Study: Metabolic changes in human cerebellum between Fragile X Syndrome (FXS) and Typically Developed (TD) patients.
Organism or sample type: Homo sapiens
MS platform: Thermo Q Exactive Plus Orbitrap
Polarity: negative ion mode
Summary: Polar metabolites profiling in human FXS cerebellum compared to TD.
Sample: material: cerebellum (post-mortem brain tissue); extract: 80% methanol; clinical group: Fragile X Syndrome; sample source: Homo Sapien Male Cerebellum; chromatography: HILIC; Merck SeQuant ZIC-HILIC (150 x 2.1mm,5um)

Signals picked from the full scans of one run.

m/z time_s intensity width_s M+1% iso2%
217.854 624 8.8e4 19 - -
218.852 624 2.2e4 15 - -
146.045 625 3.9e4 16 - -
481.001 625 3.0e4 11 16 -
201.113 625 1.8e4 18 - -
401.015 625 4.5e4 7 - -
342.798 625 1.9e4 9 - -
445.025 625 1.8e4 11 - -
325.066 627 1.7e5 10 15 -
151.037 627 1.7e5 12 13 -
294.831 627 7.0e4 16 23 -
130.032 627 5.9e4 10 - -
347.048 627 5.2e4 10 - -
341.040 627 4.6e4 9 - -
423.043 627 4.1e4 10 12 -
272.884 627 3.9e4 44 - -
380.986 627 3.2e4 12 - -
340.796 627 3.1e4 18 - -
424.991 627 2.6e4 11 - -
115.050 627 2.4e4 40 - -
386.006 627 2.1e4 8 - -
339.797 627 2.1e4 13 - -
357.002 627 2.0e4 15 - -
401.061 627 6.2e4 10 - -
275.089 627 6.0e4 9 10 -
214.859 628 4.5e4 18 - -
359.004 628 3.1e4 9 - -
129.018 628 2.3e4 13 - -
629.158 628 2.1e4 6 - -
363.022 628 2.0e4 10 - -
116.923 630 3.4e4 13 - -
156.066 630 2.1e4 31 - -
144.066 631 2.1e4 16 - -
164.954 631 1.8e4 19 - -
214.072 631 1.8e4 20 - -
90.026 633 2.3e4 50 - -
262.819 633 2.3e4 16 - -
91.029 634 6.3e4 16 - -
186.114 634 2.1e4 10 - -
184.967 634 2.0e4 32 - -
132.056 635 1.1e5 9 - -
182.931 638 2.3e4 63 - -
78.958 640 1.5e5 32 - -
116.932 640 3.3e4 18 - -
116.930 641 9.4e4 6 - -
281.005 641 2.8e4 12 - -
183.102 643 2.2e4 20 - -
152.071 643 2.0e4 23 - -
141.055 643 1.8e4 38 - -
169.086 644 3.2e4 41 - -
132.056 646 1.5e5 7 - -
96.959 646 8.0e4 9 - -
201.906 646 3.9e4 70 - -
116.923 646 3.6e4 19 - -
130.925 646 2.3e4 23 - -
110.035 646 1.9e4 12 - -
157.051 647 6.9e4 6 - -
122.035 647 6.6e4 9 - -
131.035 647 6.5e4 6 - -
163.062 647 6.0e4 7 - -
91.029 647 5.9e4 10 - -
147.067 647 4.4e4 7 - -
228.089 647 2.2e4 6 - -
84.008 649 1.8e5 98 - -
92.928 650 1.8e5 37 - -
97.028 650 3.0e4 16 - -
88.987 650 2.9e4 20 - -
166.974 650 2.6e4 12 - -
137.023 650 2.0e4 22 - -
116.923 652 3.2e4 18 - -
122.032 652 2.6e4 34 - -
138.941 652 2.2e4 31 - -
156.066 652 2.0e4 18 - -
123.044 653 1.2e5 61 - -
182.864 653 2.5e4 9 - -
151.039 653 1.9e4 20 - -
180.957 653 1.9e4 13 - -
118.926 654 1.5e5 19 - -
115.039 654 1.3e5 6 - -
178.933 654 2.1e4 22 - -
74.989 654 2.1e4 18 - -
114.951 654 1.9e4 25 - -
100.984 656 1.7e5 18 - -
110.999 656 3.1e4 25 - -
148.051 657 8.5e4 7 - -
105.045 657 3.8e4 7 - -
261.073 657 3.3e4 15 - -
275.089 657 2.7e4 10 - -
115.050 657 2.6e4 35 - -
214.898 657 2.6e4 35 - -
83.024 659 1.7e5 7 - -
129.055 659 1.5e5 120 - -
101.060 659 1.4e5 91 - -
132.056 659 1.3e5 7 - -
136.051 659 7.6e4 6 - -
82.029 659 7.4e4 6 - -
163.062 659 7.4e4 6 - -
121.051 659 6.4e4 6 - -
134.035 659 6.4e4 7 - -
122.035 659 6.2e4 6 - -
